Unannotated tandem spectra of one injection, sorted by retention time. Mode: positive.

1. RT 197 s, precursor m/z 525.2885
peak(144.0774, 6.6) | peak(204.1462, 6.5) | peak(208.1263, 5.5) | peak(283.1206, 8.4) | peak(475.9338, 10.1) | peak(478.0099, 6.6) | peak(525.2863, 100.0)

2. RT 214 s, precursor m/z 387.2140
peak(109.0645, 3.4) | peak(178.1190, 6.9) | peak(189.9577, 3.4) | peak(205.1304, 100.0) | peak(206.1314, 15.9) | peak(223.1396, 4.9) | peak(293.7122, 4.0) | peak(328.0284, 3.3) | peak(385.1733, 3.2) | peak(387.2169, 10.3)

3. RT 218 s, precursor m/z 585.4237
peak(100.1114, 29.7) | peak(123.0823, 6.2) | peak(138.0892, 9.8) | peak(140.1071, 4.9) | peak(154.1225, 9.9) | peak(156.1015, 9.0) | peak(170.1148, 5.8) | peak(174.1129, 4.6) | peak(175.1150, 6.4) | peak(186.1527, 4.4) | peak(188.1263, 25.8) | peak(205.1324, 7.8) | peak(265.1924, 7.3) | peak(296.1828, 14.1) | peak(297.1795, 8.8) | peak(310.2065, 9.3) | peak(311.1859, 6.0) | peak(311.2102, 5.5) | peak(321.2057, 6.4) | peak(359.2542, 13.2) | peak(360.2472, 7.0) | peak(373.2678, 5.1) | peak(403.2107, 23.5) | peak(404.2145, 9.4) | peak(405.1884, 7.6) | peak(471.0691, 6.9) | peak(553.3921, 40.5) | peak(554.3940, 7.0) | peak(585.4232, 100.0)

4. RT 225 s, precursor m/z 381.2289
peak(95.0881, 5.2) | peak(109.0672, 5.3) | peak(121.0995, 5.0) | peak(145.0992, 23.5) | peak(146.1065, 7.6) | peak(156.1355, 7.8) | peak(161.0932, 6.3) | peak(165.0915, 5.4) | peak(168.0750, 13.7) | peak(170.1185, 6.9) | peak(173.0951, 9.5) | peak(175.1124, 7.1) | peak(177.1315, 5.6) | peak(181.0868, 8.9) | peak(183.1493, 23.2) | peak(184.1498, 6.4) | peak(195.1006, 8.7) | peak(203.1062, 8.2) | peak(205.0865, 6.3) | peak(205.1221, 29.9) | peak(206.1218, 8.0) | peak(219.1024, 8.7) | peak(233.1160, 33.6) | peak(234.1214, 5.0) | peak(235.1273, 6.0) | peak(299.1577, 5.1) | peak(303.1978, 5.8) | peak(313.1796, 14.8) | peak(317.1744, 9.8) | peak(331.1894, 54.6) | peak(332.1938, 15.2) | peak(333.1989, 6.6) | peak(363.2144, 36.2) | peak(364.2188, 9.9) | peak(379.2021, 7.0) | peak(381.2266, 100.0)

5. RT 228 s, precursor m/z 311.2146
peak(100.1118, 29.9) | peak(101.1137, 3.6) | peak(123.0868, 4.3) | peak(132.1095, 4.8) | peak(135.0724, 4.3) | peak(138.0906, 11.2) | peak(143.1074, 4.7) | peak(154.1252, 7.4) | peak(168.1056, 3.6) | peak(177.1263, 7.9) | peak(187.1531, 4.4) | peak(188.1275, 4.4) | peak(199.1840, 6.0) | peak(223.1353, 4.4) | peak(249.1426, 6.6) | peak(251.1369, 4.0) | peak(275.2025, 3.6) | peak(291.1899, 6.2) | peak(293.1633, 3.7) | peak(295.1513, 3.2) | peak(309.1286, 8.2) | peak(311.2125, 100.0)

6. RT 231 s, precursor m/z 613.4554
peak(100.1112, 35.0) | peak(123.0787, 5.0) | peak(154.1249, 12.0) | peak(155.1270, 6.4) | peak(156.1022, 15.0) | peak(170.1189, 5.9) | peak(186.1477, 16.9) | peak(188.1289, 31.8) | peak(189.1329, 8.2) | peak(215.1539, 7.7) | peak(224.1940, 8.1) | peak(310.2009, 19.9) | peak(311.2062, 8.5) | peak(323.2163, 6.7) | peak(342.2221, 9.5) | peak(373.2681, 31.0) | peak(412.2863, 6.7) | peak(508.3403, 8.0) | peak(509.3317, 5.1) | peak(522.2600, 9.3) | peak(523.4628, 7.8) | peak(581.4251, 10.6) | peak(582.4296, 5.5) | peak(610.3422, 6.8) | peak(613.4529, 100.0)

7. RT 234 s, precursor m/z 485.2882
peak(92.0346, 15.5) | peak(158.0779, 10.6) | peak(175.1492, 26.3) | peak(199.1509, 12.4) | peak(222.1886, 14.7) | peak(227.1802, 12.9) | peak(253.1460, 14.7) | peak(305.1370, 19.1) | peak(309.2225, 15.2) | peak(338.2449, 13.7) | peak(355.2604, 11.6) | peak(412.2837, 29.6) | peak(413.2849, 27.8) | peak(430.2945, 37.1) | peak(431.3010, 10.3) | peak(448.3058, 38.4) | peak(466.3113, 100.0) | peak(467.3239, 15.7) | peak(470.2926, 33.0) | peak(471.2876, 13.1) | peak(476.7952, 17.0) | peak(483.2388, 10.3)

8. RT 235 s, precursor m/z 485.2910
peak(163.1093, 24.3) | peak(172.1092, 17.4) | peak(175.1177, 27.1) | peak(209.1335, 27.1) | peak(243.1838, 22.5) | peak(255.0485, 22.5) | peak(264.1711, 26.6) | peak(289.1845, 19.7) | peak(319.2329, 33.0) | peak(338.2737, 28.4) | peak(381.1848, 17.4) | peak(387.2224, 31.2) | peak(412.2816, 53.7) | peak(413.2723, 56.4) | peak(419.2051, 18.8) | peak(430.2909, 43.1) | peak(431.3027, 30.7) | peak(448.2999, 67.9) | peak(466.3176, 100.0) | peak(467.3205, 19.7) | peak(470.2830, 44.5) | peak(476.2898, 23.4) | peak(482.2714, 33.0) | peak(483.2092, 22.5) | peak(483.2841, 36.2) | peak(485.2847, 57.8)

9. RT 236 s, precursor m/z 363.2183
peak(105.0705, 5.7) | peak(119.0843, 3.6) | peak(125.0946, 4.1) | peak(133.1010, 9.3) | peak(139.0741, 3.2) | peak(145.1018, 10.5) | peak(147.1173, 9.8) | peak(151.0734, 4.1) | peak(153.0544, 5.2) | peak(155.0692, 3.2) | peak(157.1015, 5.0) | peak(161.0947, 10.6) | peak(161.1308, 7.6) | peak(168.0764, 3.5) | peak(189.0892, 5.1) | peak(193.1222, 6.7) | peak(209.1163, 4.8) | peak(221.1151, 7.0) | peak(223.1320, 5.1) | peak(227.1788, 4.4) | peak(255.1734, 4.7) | peak(279.1618, 5.3) | peak(283.1716, 4.7) | peak(301.1785, 3.3) | peak(315.1953, 34.6) | peak(316.1993, 6.0) | peak(333.2054, 4.7) | peak(347.2223, 100.0) | peak(348.2245, 17.4)

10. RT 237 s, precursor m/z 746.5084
peak(100.1123, 19.2) | peak(138.0905, 5.4) | peak(145.0962, 7.5) | peak(166.0878, 6.1) | peak(170.1187, 28.6) | peak(181.0813, 6.1) | peak(292.1985, 5.9) | peak(310.2048, 6.6) | peak(316.2133, 5.6) | peak(335.1895, 7.2) | peak(337.2523, 8.5) | peak(347.2240, 7.6) | peak(348.2198, 6.7) | peak(363.2120, 16.7) | peak(365.2008, 7.1) | peak(365.2262, 7.2) | peak(367.1492, 11.6) | peak(367.1982, 16.6) | peak(369.1933, 7.7) | peak(371.1832, 5.4) | peak(371.2295, 6.0) | peak(377.1912, 8.6) | peak(381.2274, 6.5) | peak(382.2424, 8.0) | peak(387.2168, 16.4) | peak(388.1729, 7.4) | peak(403.2150, 11.8) | peak(426.2433, 7.3) | peak(457.2666, 19.4) | peak(488.2960, 9.6) | peak(520.3364, 7.0) | peak(591.2310, 6.3) | peak(652.2738, 6.5) | peak(714.4843, 21.0) | peak(715.4879, 9.6) | peak(746.5052, 100.0)

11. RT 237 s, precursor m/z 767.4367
peak(374.2065, 4.2) | peak(378.7213, 4.0) | peak(387.2143, 100.0) | peak(388.2204, 24.9) | peak(388.2643, 4.0) | peak(389.2008, 6.4) | peak(391.1738, 4.6) | peak(391.2078, 6.0) | peak(403.2076, 21.6) | peak(404.2128, 5.4) | peak(412.2854, 3.5) | peak(427.2211, 3.0) | peak(440.9749, 3.3) | peak(488.2939, 7.5) | peak(539.7183, 3.2)

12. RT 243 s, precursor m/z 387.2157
peak(110.1096, 6.0) | peak(117.0676, 4.1) | peak(167.1105, 7.0) | peak(171.1167, 5.5) | peak(177.0884, 7.7) | peak(181.0889, 5.0) | peak(205.1301, 8.4) | peak(207.1027, 8.3) | peak(209.1204, 7.4) | peak(253.1492, 5.3) | peak(271.1713, 9.4) | peak(293.1772, 6.2) | peak(310.1672, 7.9) | peak(333.1622, 4.4) | peak(371.1618, 4.6) | peak(384.7383, 5.4) | peak(385.2505, 5.3) | peak(387.2148, 100.0)

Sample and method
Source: Cyanobacteria
MS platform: maXis
Preparation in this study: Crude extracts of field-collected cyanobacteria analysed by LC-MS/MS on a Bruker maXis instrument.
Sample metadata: method: maXis LC-MS/MS; material: field-collected marine cyanobacteria crude extract
Title: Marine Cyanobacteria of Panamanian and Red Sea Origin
